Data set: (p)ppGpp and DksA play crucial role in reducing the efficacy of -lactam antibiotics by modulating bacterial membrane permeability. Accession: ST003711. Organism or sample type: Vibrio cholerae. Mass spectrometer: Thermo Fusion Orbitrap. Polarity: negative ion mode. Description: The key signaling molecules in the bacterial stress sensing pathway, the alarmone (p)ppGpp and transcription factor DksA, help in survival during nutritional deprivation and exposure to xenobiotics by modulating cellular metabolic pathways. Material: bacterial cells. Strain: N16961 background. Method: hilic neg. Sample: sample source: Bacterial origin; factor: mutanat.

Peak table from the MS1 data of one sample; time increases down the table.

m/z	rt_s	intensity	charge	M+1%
166.835	181	4.7e4	-	-
242.790	181	4.4e4	-	-
222.044	181	4.3e4	-	-
222.968	181	4.0e4	-	-
148.010	181	2.9e4	-	-
155.035	181	2.7e4	-	-
132.012	181	2.2e4	-	-
316.188	181	2.2e4	-	-
286.177	181	1.8e4	-	-
261.029	181	1.8e4	-	-
190.072	181	1.7e4	-	-
449.174	181	1.5e4	-	-
322.154	181	1.5e4	-	-
338.689	181	1.4e4	-	-
113.061	181	1.3e4	-	-
714.508	181	1.2e4	-	-
294.179	181	1.2e4	-	-
221.971	181	1.1e4	-	-
225.186	181	1.0e4	-	-
247.040	181	8.8e3	-	-
157.037	181	8.7e3	-	-
708.352	182	2.4e4	-	-
168.857	182	2.2e4	-	-
388.658	182	1.8e4	-	-
128.999	182	1.6e4	-	-
159.103	182	1.4e4	-	-
710.349	182	1.3e4	-	-
130.996	182	1.1e4	-	-
183.103	182	7.7e3	-	-
784.282	182	7.6e3	-	-
111.045	182	7.3e3	-	-
169.087	182	6.4e3	-	-
994.101	182	6.2e3	-	-
296.729	182	5.9e3	-	-
132.946	184	5.6e4	-	-
151.026	184	5.5e4	-	-
171.103	184	4.8e4	-	-
172.061	184	3.5e4	-	-
262.759	184	2.6e4	-	-
201.088	184	2.3e4	-	-
185.118	184	2.2e4	-	-
180.041	184	1.9e4	-	-
185.082	184	1.7e4	-	-
118.918	184	1.5e4	-	-
117.056	184	1.3e4	-	-
778.290	184	1.3e4	-	-
114.934	184	9.8e3	-	-
213.150	184	9.5e3	-	-
173.118	184	9.4e3	-	-
155.071	184	8.6e3	-	-
487.664	184	8.5e3	-	-
840.243	184	7.9e3	-	-
246.785	184	7.7e3	-	-
138.970	184	6.5e3	-	-
982.117	184	6.5e3	-	-
770.304	184	6.3e3	-	-
163.076	184	6.1e3	-	-
713.457	184	5.7e3	-	-
118.927	184	5.2e3	-	-
466.585	186	3.6e4	-	-
201.113	186	3.4e4	-	-
186.828	186	3.3e4	-	-
240.793	186	3.3e4	-	-
468.583	186	2.6e4	-	-
166.984	186	2.4e4	-	-
478.565	186	2.3e4	-	-
166.860	186	2.1e4	-	-
137.892	186	1.9e4	-	-
213.088	186	1.8e4	-	-
135.971	186	1.8e4	-	-
970.137	186	1.3e4	-	-
470.580	186	1.2e4	-	-
385.308	186	1.1e4	-	-
374.682	186	1.1e4	-	-
302.746	186	1.0e4	-	-
241.181	186	1.0e4	-	-
199.098	186	1.0e4	-	-
141.092	186	9.2e3	-	-
435.270	186	8.6e3	-	-
226.816	186	7.9e3	-	-
491.659	186	7.7e3	-	-
375.131	186	7.6e3	-	-
488.552	186	7.5e3	-	-
620.443	186	7.5e3	-	-
99.045	186	7.5e3	-	-
838.246	186	7.4e3	-	-
295.875	186	6.1e3	-	-
801.280	186	5.5e3	-	-
293.176	188	5.7e4	-	-
318.720	188	5.6e4	-	-
484.557	188	5.1e4	-	-
410.624	188	4.2e4	-	-
314.726	188	4.1e4	-	-
706.355	188	3.7e4	-	-
404.632	188	3.4e4	-	-
392.653	188	3.3e4	-	-
554.495	188	3.1e4	-	-
630.425	188	3.0e4	-	-
704.357	188	2.9e4	-	-
632.422	188	2.9e4	-	-
538.521	188	2.7e4	-	-
486.554	188	2.6e4	-	-
96.922	188	2.6e4	-	-
155.911	188	2.5e4	-	-
244.787	188	2.4e4	-	-
117.929	188	2.2e4	-	-
628.427	188	2.2e4	-	-
157.908	188	2.0e4	-	-
357.215	188	1.9e4	-	-
702.360	188	1.9e4	-	-
618.445	188	1.8e4	-	-
300.749	188	1.7e4	-	-
326.188	188	1.5e4	-	-
782.285	188	1.4e4	-	-
171.947	188	1.4e4	-	-
544.513	188	1.4e4	-	-
312.172	188	1.3e4	-	-
257.089	188	1.2e4	-	-
984.114	188	1.1e4	-	-
768.308	188	1.1e4	-	-
130.957	188	1.1e4	-	-
332.059	188	1.1e4	-	-
522.547	188	1.0e4	-	-
968.140	188	8.1e3	-	-
452.609	188	7.8e3	-	-
271.228	188	7.7e3	-	-
712.347	188	7.0e3	-	-
626.431	188	6.5e3	-	-
224.819	188	6.0e3	-	-
320.085	188	5.5e3	-	-
390.656	189	3.4e4	-	-
690.381	189	3.3e4	-	-
614.451	189	2.6e4	-	-
692.378	189	2.1e4	-	-
320.717	189	2.0e4	-	-
986.111	189	2.0e4	-	-
560.487	189	2.0e4	-	-
990.106	189	1.9e4	-	-
634.419	189	1.9e4	-	-
394.650	189	1.9e4	-	-
988.109	189	1.9e4	-	-
780.287	189	1.6e4	-	-
686.477	189	1.5e4	-	-
766.311	189	1.5e4	-	-
762.316	189	1.5e4	-	-
412.622	189	1.4e4	-	-
450.612	189	1.4e4	-	-
672.410	189	1.3e4	-	-
598.477	189	1.2e4	-	-
600.474	189	1.1e4	-	-
748.339	189	1.1e4	-	-
689.496	189	1.0e4	-	-
776.294	189	9.3e3	-	-
760.319	189	9.3e3	-	-
974.132	189	9.1e3	-	-
536.524	189	8.3e3	-	-
258.098	189	8.1e3	-	-
125.035	189	8.0e3	-	-
676.404	189	7.9e3	-	-
376.679	189	7.4e3	-	-
794.291	189	7.4e3	-	-
772.301	189	7.3e3	-	-
293.878	189	7.2e3	-	-
285.271	189	7.0e3	-	-
976.129	189	6.6e3	-	-
670.412	189	6.6e3	-	-
204.957	189	5.4e3	-	-
480.562	191	5.7e4	-	-
556.492	191	4.3e4	-	-
558.489	191	3.4e4	-	-
540.518	191	3.3e4	-	-
464.588	191	3.2e4	-	-
91.004	191	3.1e4	-	-
688.383	191	2.7e4	-	-
542.515	191	2.4e4	-	-
616.448	191	2.4e4	-	-
764.313	191	2.1e4	-	-
121.944	191	2.0e4	-	-
612.454	191	1.6e4	-	-
686.386	191	1.4e4	-	-
462.591	191	1.4e4	-	-
694.375	191	1.3e4	-	-
524.544	191	1.2e4	-	-
972.135	191	1.2e4	-	-
674.407	191	1.2e4	-	-
552.498	191	1.1e4	-	-
992.103	191	1.1e4	-	-
448.614	191	9.7e3	-	-
298.752	191	9.7e3	-	-
596.480	191	8.9e3	-	-
802.278	191	8.3e3	-	-
526.541	191	8.1e3	-	-
173.004	191	6.9e3	-	-
396.647	191	6.8e3	-	-
700.363	191	6.7e3	-	-
151.061	191	5.4e3	-	-
528.539	191	4.6e3	-	-
269.249	193	1.8e4	-	-
197.155	193	5.8e3	-	-
281.099	195	4.2e4	-	-
